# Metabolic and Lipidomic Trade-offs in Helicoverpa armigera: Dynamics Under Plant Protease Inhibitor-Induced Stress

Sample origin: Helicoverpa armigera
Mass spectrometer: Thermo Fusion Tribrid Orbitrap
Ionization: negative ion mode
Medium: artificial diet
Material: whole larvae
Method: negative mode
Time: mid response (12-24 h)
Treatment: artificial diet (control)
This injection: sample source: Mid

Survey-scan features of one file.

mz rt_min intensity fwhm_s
402.3014 6.18 3.2e4 16
593.3334 6.18 1.8e4 14
390.8807 6.18 1.1e4 76
611.3439 6.18 1.0e4 37
582.3779 6.18 9.9e3 14
340.2857 6.18 9.7e3 9
719.5222 6.24 5.4e4 18
444.8911 6.24 4.1e4 76
577.3180 6.24 2.2e4 14
569.3849 6.24 2.1e4 14
645.3057 6.24 1.2e4 18
891.5271 6.24 1.2e4 12
504.8645 6.27 3.0e4 53
374.9066 6.30 9.8e4 103
238.9317 6.30 5.0e4 105
723.5545 6.30 3.1e4 21
369.3010 6.30 2.7e4 14
526.8559 6.30 2.1e4 71
522.3564 6.30 9.8e3 9
380.3170 6.32 5.9e4 14
436.8771 6.32 2.7e4 69
408.1610 6.32 2.2e4 36
565.3749 6.32 2.1e4 11
611.4902 6.32 1.2e4 34
366.8748 6.32 1.2e4 53
492.3460 6.32 1.0e4 14
308.9162 6.35 2.9e4 107
443.8975 6.35 1.2e4 50
564.9369 6.35 1.0e4 44
561.3582 6.38 9.4e4 14
333.9381 6.38 2.0e4 68
622.7931 6.38 1.7e4 160
240.9287 6.38 1.6e4 101
360.9742 6.38 9.4e3 48
551.3295 6.41 5.4e4 14
675.3356 6.41 4.7e4 11
643.2652 6.41 1.6e4 9
515.3528 6.41 1.3e4 16
300.9022 6.41 1.1e4 78
459.8843 6.41 9.8e3 71
